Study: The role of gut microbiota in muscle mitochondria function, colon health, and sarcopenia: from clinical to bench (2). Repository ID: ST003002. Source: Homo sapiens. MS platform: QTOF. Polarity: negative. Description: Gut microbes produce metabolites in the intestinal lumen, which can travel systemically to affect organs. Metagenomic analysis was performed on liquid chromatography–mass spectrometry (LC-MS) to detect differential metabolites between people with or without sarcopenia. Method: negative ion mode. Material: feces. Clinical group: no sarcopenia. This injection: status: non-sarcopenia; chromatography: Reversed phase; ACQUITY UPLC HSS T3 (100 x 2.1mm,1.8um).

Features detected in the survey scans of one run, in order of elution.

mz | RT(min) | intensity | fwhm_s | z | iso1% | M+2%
363.108 | 3.89 | 3.2e2 | 3 | - | - | -
213.091 | 3.90 | 1.0e3 | 3 | - | - | -
273.076 | 3.90 | 8.8e2 | 3 | - | - | -
509.201 | 3.90 | 5.6e2 | 3 | - | - | -
281.045 | 3.90 | 4.3e2 | 4 | - | - | -
305.150 | 3.90 | 4.1e2 | 2 | - | - | -
314.074 | 3.90 | 4.0e2 | 3 | - | - | -
325.897 | 3.90 | 2.8e2 | 4 | - | - | -
217.108 | 3.91 | 9.0e2 | 4 | - | - | -
185.118 | 3.91 | 5.8e2 | 2 | - | - | -
323.053 | 3.91 | 5.3e2 | 3 | - | - | -
227.129 | 3.91 | 4.7e2 | 3 | - | - | -
270.084 | 3.91 | 4.2e2 | 4 | - | - | -
473.910 | 3.91 | 3.4e2 | 4 | - | - | -
411.040 | 3.91 | 3.7e2 | 3 | - | - | -
224.092 | 3.91 | 3.4e2 | 2 | - | - | -
201.888 | 3.91 | 3.4e2 | 10 | - | - | -
475.908 | 3.91 | 3.2e2 | 4 | - | - | -
503.921 | 3.92 | 6.2e2 | 3 | - | - | -
278.103 | 3.92 | 5.1e2 | 4 | - | - | -
441.049 | 3.92 | 5.0e2 | 3 | - | - | -
265.051 | 3.92 | 3.3e2 | 12 | - | - | -
101.061 | 3.92 | 3.0e2 | 6 | - | - | -
275.149 | 3.92 | 2.9e2 | 3 | - | - | -
404.061 | 3.93 | 8.6e2 | 3 | - | - | -
287.186 | 3.93 | 6.1e2 | 3 | - | - | -
379.058 | 3.93 | 6.0e2 | 3 | - | - | -
505.919 | 3.93 | 5.8e2 | 2 | - | - | -
467.946 | 3.93 | 5.4e2 | 3 | - | - | -
469.944 | 3.93 | 4.9e2 | 3 | - | - | -
109.030 | 3.93 | 3.2e2 | 3 | - | - | -
447.139 | 3.94 | 6.4e2 | 4 | - | - | -
500.122 | 3.94 | 6.4e2 | 5 | - | - | -
121.066 | 3.94 | 5.3e2 | 2 | - | - | -
331.119 | 3.94 | 5.1e2 | 4 | - | - | -
119.037 | 3.94 | 3.1e2 | 11 | - | - | -
287.149 | 3.96 | 9.1e2 | 3 | - | - | -
187.008 | 3.96 | 8.1e2 | 4 | - | - | -
203.832 | 3.96 | 4.6e2 | 27 | - | - | -
243.124 | 3.96 | 3.3e2 | 8 | - | - | -
189.859 | 3.96 | 2.9e2 | 5 | - | - | -
259.816 | 3.97 | 1.1e3 | 61 | - | - | -
287.093 | 3.98 | 7.0e2 | 4 | - | - | -
158.847 | 3.98 | 3.5e2 | 18 | - | - | -
361.222 | 3.98 | 3.1e2 | 2 | - | - | -
455.133 | 3.98 | 3.1e2 | 2 | - | - | -
500.217 | 3.99 | 7.9e2 | 3 | - | - | -
241.049 | 3.99 | 6.0e2 | 4 | - | - | -
317.113 | 4.00 | 8.6e2 | 3 | - | - | -
359.135 | 4.00 | 8.3e2 | 5 | - | - | -
236.093 | 4.00 | 8.1e2 | 3 | - | - | -
386.155 | 4.00 | 6.6e2 | 6 | - | - | -
223.842 | 4.00 | 6.1e2 | 8 | - | - | -
361.132 | 4.00 | 5.5e2 | 5 | - | - | -
298.945 | 4.00 | 4.9e2 | 2 | - | - | -
320.906 | 4.00 | 4.1e2 | 2 | - | - | -
276.020 | 4.00 | 3.7e2 | 3 | - | - | -
376.923 | 4.00 | 3.4e2 | 2 | - | - | -
238.074 | 4.01 | 7.5e2 | 4 | - | - | -
261.161 | 4.01 | 6.4e2 | 5 | - | - | -
215.129 | 4.01 | 6.1e2 | 27 | - | - | -
136.077 | 4.01 | 5.7e2 | 3 | - | - | -
214.030 | 4.01 | 5.0e2 | 3 | - | - | -
305.151 | 4.01 | 4.8e2 | 5 | - | - | -
314.060 | 4.01 | 4.4e2 | 3 | - | - | -
111.076 | 4.01 | 3.5e2 | 2 | - | - | -
514.892 | 4.01 | 2.9e2 | 4 | - | - | -
415.178 | 4.01 | 5.9e2 | 3 | - | - | -
317.035 | 4.01 | 3.2e2 | 2 | - | - | -
307.166 | 4.02 | 4.1e2 | 3 | - | - | -
220.846 | 4.02 | 3.6e2 | 9 | - | - | -
331.115 | 4.02 | 3.3e2 | 4 | - | - | -
489.944 | 4.03 | 9.8e2 | 2 | - | - | -
453.967 | 4.03 | 8.8e2 | 3 | - | - | -
491.941 | 4.03 | 8.2e2 | 3 | - | - | -
427.070 | 4.03 | 6.9e2 | 3 | - | - | -
455.965 | 4.03 | 5.8e2 | 2 | - | - | -
99.926 | 4.03 | 3.6e2 | 18 | - | - | -
374.088 | 4.04 | 9.0e2 | 3 | - | - | -
285.109 | 4.05 | 3.4e2 | 4 | - | - | -
374.051 | 4.06 | 5.2e2 | 2 | - | - | -
528.233 | 4.06 | 4.6e2 | 2 | - | - | -
364.908 | 4.06 | 4.2e2 | 2 | - | - | -
366.904 | 4.06 | 3.9e2 | 3 | - | - | -
365.031 | 4.06 | 3.7e2 | 3 | - | - | -
234.041 | 4.06 | 3.5e2 | 3 | - | - | -
304.119 | 4.06 | 3.2e2 | 2 | - | - | -
142.066 | 4.07 | 1.3e3 | 4 | - | - | -
289.044 | 4.07 | 1.2e3 | 4 | - | - | -
423.118 | 4.07 | 1.2e3 | 3 | - | - | -
146.061 | 4.07 | 9.9e2 | 4 | - | - | -
421.103 | 4.07 | 9.1e2 | 4 | 1 | 31 | -
265.047 | 4.07 | 7.9e2 | 4 | - | - | -
431.120 | 4.07 | 6.8e2 | 3 | - | - | -
132.046 | 4.07 | 6.7e2 | 4 | - | - | -
190.051 | 4.07 | 6.4e2 | 3 | - | - | -
425.133 | 4.07 | 5.2e2 | 2 | - | - | -
362.055 | 4.07 | 4.6e2 | 2 | - | - | -
439.112 | 4.07 | 4.1e2 | 4 | - | - | -
332.926 | 4.07 | 3.9e2 | 2 | - | - | -
365.113 | 4.07 | 3.8e2 | 2 | - | - | -
131.037 | 4.07 | 3.3e2 | 2 | - | - | -
159.860 | 4.07 | 2.9e2 | 4 | - | - | -
127.871 | 4.08 | 1.1e3 | 6 | - | - | -
324.016 | 4.08 | 1.1e3 | 4 | - | - | -
236.056 | 4.08 | 1.0e3 | 3 | - | - | -
335.160 | 4.08 | 7.7e2 | 7 | - | - | -
405.109 | 4.08 | 7.1e2 | 2 | - | - | -
218.046 | 4.08 | 6.8e2 | 3 | - | - | -
286.070 | 4.08 | 5.8e2 | 3 | - | - | -
346.973 | 4.08 | 5.7e2 | 3 | - | - | -
363.098 | 4.08 | 4.7e2 | 3 | - | - | -
437.098 | 4.08 | 4.5e2 | 3 | - | - | -
328.042 | 4.08 | 4.5e2 | 3 | - | - | -
186.114 | 4.08 | 4.0e2 | 3 | - | - | -
331.082 | 4.08 | 3.8e2 | 4 | - | - | -
243.124 | 4.08 | 2.7e2 | 5 | - | - | -
149.060 | 4.09 | 4.1e2 | 4 | - | - | -
215.032 | 4.09 | 4.0e2 | 2 | - | - | -
376.067 | 4.10 | 1.2e3 | 3 | - | - | -
262.025 | 4.10 | 7.5e2 | 5 | - | - | -
355.888 | 4.10 | 6.3e2 | 3 | - | - | -
353.892 | 4.10 | 7.3e2 | 3 | - | - | -
317.102 | 4.10 | 6.0e2 | 3 | - | - | -
245.139 | 4.10 | 4.7e2 | 4 | - | - | -
351.061 | 4.10 | 4.3e2 | 2 | - | - | -
475.922 | 4.10 | 3.3e2 | 2 | - | - | -
183.064 | 4.11 | 7.8e2 | 3 | - | - | -
412.197 | 4.11 | 5.5e2 | 2 | - | - | -
316.091 | 4.11 | 4.0e2 | 2 | - | - | -
363.941 | 4.11 | 3.2e2 | 5 | - | - | -
309.040 | 4.11 | 3.1e2 | 4 | - | - | -
259.050 | 4.12 | 9.1e2 | 2 | - | - | -
380.095 | 4.12 | 4.2e2 | 3 | - | - | -
319.125 | 4.13 | 4.9e2 | 3 | - | - | -
271.155 | 4.13 | 3.9e2 | 8 | - | - | -
187.098 | 4.13 | 3.8e2 | 16 | - | - | -
135.046 | 4.13 | 3.3e2 | 3 | - | - | -
387.108 | 4.14 | 6.3e2 | 4 | - | - | -
229.108 | 4.14 | 5.2e2 | 3 | - | - | -
1036.992 | 4.15 | 3.2e2 | 10 | - | - | -
113.097 | 4.15 | 3.2e2 | 4 | - | - | -
514.892 | 4.15 | 3.1e2 | 8 | - | - | -
283.097 | 4.15 | 5.0e2 | 2 | - | - | -
289.165 | 4.16 | 8.7e2 | 4 | - | - | -
185.082 | 4.16 | 3.7e2 | 4 | - | - | -
343.081 | 4.17 | 1.2e3 | 5 | - | - | -
367.212 | 4.17 | 6.0e2 | 3 | - | - | -
341.066 | 4.18 | 4.4e2 | 7 | - | - | -
220.846 | 4.18 | 3.5e2 | 17 | - | - | -
168.887 | 4.19 | 3.4e2 | 15 | - | - | -
141.017 | 4.20 | 4.9e2 | 30 | - | - | -
359.149 | 4.20 | 4.9e2 | 2 | - | - | -
170.884 | 4.20 | 4.7e2 | 16 | - | - | -
359.207 | 4.20 | 3.8e2 | 3 | - | - | -
231.123 | 4.20 | 4.9e2 | 4 | - | - | -
439.950 | 4.20 | 3.0e2 | 4 | - | - | -
299.129 | 4.21 | 7.4e2 | 3 | - | - | -
358.129 | 4.21 | 4.6e2 | 4 | - | - | -
317.111 | 4.21 | 4.4e2 | 3 | - | - | -
519.331 | 4.22 | 1.1e3 | 3 | 1 | 49 | -
337.121 | 4.22 | 7.3e2 | 2 | - | - | -
364.139 | 4.22 | 5.1e2 | 3 | - | - | -
245.139 | 4.22 | 4.7e2 | 4 | - | - | -
392.097 | 4.22 | 4.6e2 | 5 | - | - | -
475.924 | 4.22 | 3.0e2 | 3 | - | - | -
179.841 | 4.23 | 5.1e2 | 36 | - | - | -
187.861 | 4.23 | 3.9e2 | 17 | - | - | -
256.822 | 4.23 | 3.0e2 | 6 | - | - | -
329.102 | 4.24 | 8.0e2 | 7 | - | - | -
271.097 | 4.24 | 4.9e2 | 3 | - | - | -
158.847 | 4.24 | 4.0e2 | 8 | - | - | -
415.179 | 4.24 | 3.9e2 | 2 | - | - | -
307.166 | 4.25 | 6.6e2 | 5 | - | - | -
223.841 | 4.25 | 6.0e2 | 19 | - | - | -
217.851 | 4.25 | 3.4e2 | 7 | - | - | -
119.947 | 4.25 | 2.7e2 | 10 | - | - | -
313.071 | 4.25 | 9.3e2 | 5 | - | - | -
241.145 | 4.26 | 8.1e2 | 3 | - | - | -
351.100 | 4.27 | 1.2e3 | 3 | - | - | -
259.049 | 4.27 | 9.4e2 | 3 | - | - | -
183.064 | 4.27 | 8.2e2 | 3 | - | - | -
317.101 | 4.27 | 5.6e2 | 3 | - | - | -
262.024 | 4.27 | 5.4e2 | 3 | - | - | -
199.098 | 4.27 | 4.5e2 | 6 | - | - | -
337.103 | 4.27 | 4.1e2 | 2 | - | - | -
828.390 | 4.27 | 4.0e2 | 2 | - | - | -
439.987 | 4.28 | 1.2e3 | 3 | - | - | -
317.135 | 4.28 | 9.3e2 | 3 | - | - | -
380.133 | 4.28 | 8.3e2 | 3 | - | - | -
271.191 | 4.28 | 8.3e2 | 3 | - | - | -
400.101 | 4.28 | 6.3e2 | 3 | - | - | -
353.096 | 4.28 | 5.3e2 | 3 | - | - | -
441.985 | 4.28 | 5.2e2 | 3 | - | - | -
435.071 | 4.28 | 5.2e2 | 2 | - | - | -
373.086 | 4.28 | 5.2e2 | 3 | - | - | -
479.959 | 4.28 | 5.0e2 | 2 | - | - | -
287.149 | 4.28 | 5.0e2 | 6 | - | - | -
135.046 | 4.28 | 3.8e2 | 3 | - | - | -
165.041 | 4.29 | 1.3e3 | 2 | - | - | -
